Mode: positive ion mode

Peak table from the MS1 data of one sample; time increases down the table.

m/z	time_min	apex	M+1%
114.969	4.40	9.1e0	-
142.963	4.40	6.1e0	-
840.115	4.41	3.0e1	-
842.130	4.41	1.5e1	-
143.110	4.41	1.4e1	-
1411.381	4.41	4.4e1	-
373.247	4.41	1.3e1	-
201.014	4.41	1.1e1	-
677.092	4.41	9.1e0	-
801.195	4.42	3.8e1	68
177.058	4.43	1.3e1	-
111.986	4.44	6.2e0	-
155.002	4.45	2.6e1	-
182.985	4.45	1.4e1	-
611.166	4.46	2.2e1	-
593.146	4.47	1.9e1	-
597.195	4.47	1.6e1	-
128.956	4.48	3.5e1	-
580.183	4.48	1.1e1	-
483.236	4.49	3.3e1	-
100.514	4.49	5.1e0	-
536.232	4.51	2.1e1	-
596.175	4.52	4.7e1	-
737.076	4.52	1.8e1	-
624.147	4.54	5.1e0	-
112.019	4.55	1.3e1	-
102.095	4.57	2.5e1	-
337.062	4.57	5.1e0	-
788.226	4.58	2.5e1	-
789.192	4.58	1.1e1	-
156.971	4.58	5.1e0	-
145.929	4.59	1.0e1	-
130.005	4.59	5.1e0	-
153.015	4.59	4.1e0	-
110.019	4.60	1.5e1	-
130.971	4.61	3.1e1	-
114.972	4.62	1.0e1	-
100.510	4.63	8.1e0	-
169.974	4.63	7.1e0	-
149.953	4.63	6.1e0	-
369.126	4.64	2.9e1	-
233.089	4.64	1.2e1	-
155.002	4.65	2.2e1	-
137.064	4.66	2.3e1	-
185.990	4.66	1.3e1	-
609.194	4.68	2.6e1	-
111.519	4.68	5.1e0	-
155.005	4.70	1.8e1	-
626.189	4.70	7.1e0	-
625.153	4.71	1.4e1	-
577.157	4.72	2.9e1	-
111.986	4.72	1.4e1	-
185.997	4.72	1.0e1	-
128.957	4.73	3.1e1	-
831.235	4.74	3.0e1	-
438.001	4.74	1.1e1	-
341.138	4.74	5.9e0	-
655.190	4.74	3.6e1	-
102.091	4.74	2.0e1	-
171.995	4.77	5.1e0	-
788.177	4.78	7.1e0	-
625.193	4.79	1.7e1	-
145.939	4.79	1.4e1	-
155.004	4.80	2.6e1	-
624.283	4.80	1.0e1	-
100.010	4.81	5.1e0	-
102.095	4.82	2.4e1	-
225.080	4.82	7.1e0	-
143.969	4.83	1.0e1	-
117.968	4.83	6.2e0	-
193.162	4.83	6.1e0	-
147.048	4.84	3.5e1	-
169.978	4.84	1.0e1	-
1602.439	4.85	1.1e1	-
812.691	4.85	2.3e1	-
856.141	4.85	2.1e1	-
829.140	4.85	1.4e1	-
115.965	4.85	1.1e1	-
944.132	4.85	9.1e0	-
798.166	4.86	2.9e1	-
1572.437	4.86	2.3e1	-
797.141	4.86	1.8e1	-
763.210	4.86	1.7e1	-
1542.411	4.87	3.0e1	-
744.497	4.87	1.1e1	-
826.145	4.88	3.4e1	-
827.126	4.88	2.5e1	-
800.191	4.88	1.7e1	-
787.230	4.88	1.6e1	-
785.201	4.89	2.1e1	-
186.955	4.90	1.8e1	-
547.132	4.90	8.1e0	-
112.020	4.91	1.5e1	-
463.126	4.92	2.7e1	-
175.154	4.92	1.0e1	-
111.023	4.93	3.7e1	-
578.162	4.94	2.4e1	-
207.074	4.95	3.2e1	-
158.004	4.95	1.2e1	-
678.215	4.95	1.0e1	-
115.969	4.95	8.1e0	-
111.990	4.96	1.3e1	-
241.893	4.96	7.1e0	-
155.004	4.98	2.4e1	-
355.122	4.98	2.4e1	-
112.020	4.99	1.8e1	-
671.185	5.00	4.1e1	-
111.986	5.01	2.0e1	-
373.128	5.01	5.1e0	-
671.201	5.01	3.4e1	-
110.022	5.03	1.6e1	-
511.254	5.03	6.1e0	-
701.165	5.04	1.1e1	-
102.015	5.06	9.1e0	-
115.969	5.07	1.3e1	-
169.987	5.07	8.1e0	-
142.965	5.07	6.1e0	-
207.071	5.07	6.1e0	-
201.012	5.08	1.7e1	-
112.964	5.09	8.1e0	-
145.054	5.10	1.3e1	-
111.020	5.11	4.2e1	-
627.177	5.11	1.9e1	-
100.512	5.11	1.5e1	-
130.970	5.12	3.4e1	-
351.077	5.12	3.2e1	-
552.255	5.12	1.8e1	-
111.523	5.12	9.1e0	-
110.018	5.12	1.4e1	-
186.960	5.16	2.1e1	-
112.019	5.18	1.8e1	-
115.967	5.18	1.3e1	-
297.226	5.20	2.2e1	-
102.093	5.22	2.5e1	-
111.522	5.22	8.1e0	-
778.259	5.22	6.1e0	-
801.261	5.23	1.4e1	-
625.198	5.23	5.1e0	-
105.038	5.23	2.4e1	-
241.886	5.24	6.1e0	-
112.960	5.25	8.1e0	-
801.244	5.26	7.1e0	-
201.013	5.27	1.8e1	-
110.021	5.27	1.6e1	-
171.996	5.27	1.0e1	-
636.053	5.28	1.4e1	-
772.205	5.29	1.0e1	-
522.253	5.29	3.1e1	-
829.164	5.30	3.1e1	-
590.080	5.30	2.2e1	-
469.049	5.30	1.9e1	-
1478.357	5.30	7.1e0	-
201.009	5.31	1.8e1	-
542.104	5.32	4.1e0	-
159.965	5.33	7.1e0	-
507.116	5.34	2.1e1	-
149.962	5.34	5.6e0	-
111.986	5.34	1.5e1	-
111.525	5.34	5.1e0	-
154.999	5.36	2.9e1	-
102.095	5.37	2.1e1	-
835.267	5.39	1.7e1	-
139.995	5.39	8.1e0	-
139.025	5.40	5.1e0	-
815.209	5.40	4.1e0	-
102.014	5.40	8.1e0	-
859.287	5.40	4.1e0	-
347.089	5.41	6.1e0	-
111.522	5.41	6.1e0	-
102.097	5.42	1.9e1	-
145.927	5.42	9.1e0	-
117.939	5.42	7.1e0	-
128.956	5.43	4.5e1	-
112.963	5.43	8.1e0	-
719.217	5.45	4.5e1	-
155.007	5.47	2.6e1	-
102.093	5.48	1.7e1	-
175.151	5.49	1.4e1	-
685.162	5.50	6.5e0	-
714.211	5.51	1.3e1	-
396.083	5.51	7.1e0	-
755.258	5.52	2.9e1	-
115.960	5.54	9.1e0	-
177.054	5.55	7.9e0	-
128.958	5.56	3.4e1	-
145.940	5.56	1.0e1	-
803.226	5.56	6.1e0	-
201.014	5.56	2.3e1	-
802.233	5.56	2.0e1	-
102.021	5.56	8.4e0	-
110.020	5.57	1.2e1	-
107.070	5.57	5.1e0	-
115.968	5.58	1.1e1	-
159.971	5.58	1.1e1	-
100.509	5.61	1.1e1	-
112.020	5.62	1.9e1	-
720.235	5.63	2.8e1	-
186.964	5.65	2.8e1	-
185.988	5.65	1.6e1	-
111.523	5.66	9.1e0	-
112.963	5.67	1.1e1	-
111.987	5.68	1.2e1	-
117.964	5.68	7.1e0	-
114.971	5.70	1.4e1	-
711.183	5.71	1.7e1	-
771.219	5.73	4.4e1	-
110.020	5.73	1.6e1	-
102.015	5.73	8.1e0	-
461.191	5.74	7.1e0	-
128.955	5.76	4.4e1	-
130.970	5.76	3.7e1	-
100.513	5.76	1.3e1	-
102.095	5.77	2.1e1	-
117.941	5.77	6.1e0	-
114.975	5.80	8.1e0	-
102.013	5.80	5.1e0	-
130.974	5.82	3.5e1	-
128.958	5.82	3.5e1	-
493.153	5.82	9.1e0	-
110.023	5.83	1.7e1	-
754.252	5.83	9.1e0	-
111.527	5.83	4.1e0	-
100.516	5.87	9.1e0	-
775.195	5.88	1.5e1	-
121.034	5.89	2.0e1	-
139.042	5.89	2.4e1	-
102.093	5.91	2.0e1	-
930.494	5.91	4.1e0	-
341.149	5.92	1.0e1	-
100.510	5.93	1.3e1	-
236.174	5.94	9.1e0	-
659.198	5.94	8.1e0	-
687.216	5.96	1.1e1	-
186.966	5.97	2.8e1	-
139.966	5.97	9.1e0	-
111.523	5.97	8.1e0	-
145.936	5.97	7.1e0	-
1704.555	5.97	6.1e0	-
171.989	5.98	6.1e0	-
155.007	5.99	2.8e1	-
211.134	6.00	1.6e1	-
102.015	6.00	7.1e0	-
111.525	6.01	8.1e0	-
130.969	6.04	3.9e1	-
700.191	6.04	2.3e1	-
115.970	6.04	1.9e1	-
114.977	6.05	1.1e1	-
775.218	6.05	2.9e1	-
765.225	6.05	7.1e0	-
154.999	6.06	2.9e1	-
787.244	6.06	5.1e0	-
112.964	6.07	1.1e1	-
493.130	6.08	4.1e0	-
110.021	6.09	1.5e1	-
629.142	6.11	2.0e1	-
111.521	6.12	8.1e0	-
100.012	6.12	6.1e0	-
141.006	6.13	4.1e0	-
186.962	6.15	2.9e1	-
100.511	6.15	1.2e1	-
159.972	6.15	1.2e1	-
493.140	6.15	4.1e0	-
117.940	6.16	5.1e0	-
131.974	6.16	5.1e0	-
139.979	6.16	1.2e1	-
201.012	6.17	1.8e1	-
100.507	6.18	9.1e0	-
171.146	6.20	5.1e0	-
139.991	6.21	1.6e1	-
159.971	6.21	1.3e1	-
241.887	6.21	1.2e1	-
114.978	6.21	9.1e0	-
149.957	6.21	8.1e0	-
659.196	6.22	1.0e1	-
130.019	6.22	6.4e0	-
112.523	6.23	6.1e0	-
155.004	6.24	3.3e1	-
102.094	6.24	2.8e1	-
113.015	6.24	5.3e0	-
115.080	6.24	5.1e0	-
100.511	6.25	1.7e1	-
111.518	6.25	5.8e0	-
110.025	6.26	1.5e1	-
186.961	6.27	3.1e1	-
689.202	6.27	3.8e1	-
331.089	6.27	1.6e1	-
509.145	6.28	1.2e1	-
283.250	6.30	6.1e0	-
197.154	6.31	1.0e1	-
139.963	6.31	1.0e1	-
139.988	6.31	9.6e0	-
102.009	6.31	5.1e0	-
179.150	6.32	2.7e1	-
643.372	6.32	9.1e0	-
101.508	6.33	4.1e0	-
149.956	6.34	8.1e0	-
154.964	6.34	5.1e0	-
442.270	6.35	1.8e1	-
111.991	6.35	1.5e1	-
102.092	6.38	2.1e1	-
201.013	6.38	1.8e1	-
255.214	6.38	2.0e1	-
115.971	6.38	1.6e1	-
177.056	6.38	1.5e1	-
559.206	6.38	1.0e1	-
725.204	6.38	7.4e0	-
873.181	6.39	4.7e1	-
801.225	6.39	4.5e1	55
185.990	6.39	1.8e1	-
143.960	6.39	1.1e1	-
241.885	6.39	6.1e0	-
139.973	6.40	9.1e0	-
933.114	6.41	6.1e0	-
111.986	6.42	1.7e1	-
114.976	6.42	9.1e0	-
126.958	6.42	6.3e0	-
391.289	6.43	4.1e0	-
102.514	6.47	4.1e0	-
102.096	6.48	2.8e1	-
124.959	6.48	5.1e0	-
115.973	6.50	1.4e1	-
149.032	6.51	6.1e0	-
112.521	6.52	4.1e0	-
171.996	6.53	1.0e1	-
125.967	6.54	6.1e0	-
102.037	6.54	6.1e0	-
195.922	6.54	5.1e0	-
112.016	6.55	2.4e1	-
184.987	6.55	1.3e1	-
111.522	6.55	8.1e0	-
111.982	6.55	1.8e1	-
100.017	6.55	5.1e0	-
110.021	6.59	2.1e1	-
112.966	6.59	1.6e1	-
185.987	6.59	1.2e1	-
130.016	6.59	5.1e0	-
549.306	6.60	3.0e1	-
271.218	6.60	1.1e1	-
111.992	6.61	1.6e1	-
145.928	6.61	8.1e0	-
114.975	6.62	8.1e0	-
303.889	6.62	6.5e0	-
112.020	6.63	2.6e1	-
139.979	6.64	9.1e0	-
182.984	6.65	2.3e1	-
107.071	6.65	9.1e0	-
155.004	6.65	3.1e1	-
245.883	6.65	4.1e0	-
102.030	6.66	8.1e0	-
128.033	6.66	4.1e0	-
112.963	6.67	1.1e1	-
117.962	6.67	5.1e0	-
158.012	6.70	1.2e1	-
111.526	6.70	7.1e0	-
114.978	6.71	7.5e0	-
245.006	6.71	5.1e0	-
159.121	6.71	4.1e0	-
103.096	6.72	4.1e0	-
100.014	6.73	5.1e0	-
137.966	6.74	4.1e0	-
130.012	6.75	7.1e0	-
110.020	6.76	2.5e1	-
115.966	6.76	1.6e1	-
111.520	6.78	7.1e0	-
143.967	6.79	1.2e1	-
130.971	6.81	4.4e1	-
158.005	6.81	1.6e1	-
127.974	6.82	4.1e0	-
201.013	6.83	3.0e1	-
169.986	6.83	1.8e1	-
107.073	6.83	5.1e0	-
131.970	6.83	5.1e0	-
149.029	6.84	7.1e0	-
115.970	6.85	1.6e1	-
155.002	6.86	2.9e1	-
112.968	6.86	1.1e1	-
112.521	6.86	6.1e0	-
186.967	6.87	3.5e1	-
117.969	6.87	5.1e0	-
100.013	6.91	6.1e0	-
155.002	6.92	3.1e1	-
100.512	6.92	1.7e1	-
159.972	6.93	1.3e1	-
184.993	6.93	7.1e0	-
110.024	6.95	1.7e1	-
139.024	6.95	6.1e0	-
171.993	6.96	8.1e0	-
599.304	6.97	4.5e1	-
601.309	6.97	7.1e0	-
126.972	6.97	7.0e0	-
600.330	6.98	1.1e1	-
303.892	6.98	6.1e0	-
117.960	6.98	6.1e0	-
497.147	6.99	1.5e1	-
110.021	7.01	2.0e1	-
631.154	7.02	4.1e0	-
145.929	7.03	8.4e0	-
117.936	7.03	5.1e0	-
840.279	7.03	4.1e0	-
185.991	7.04	1.4e1	-
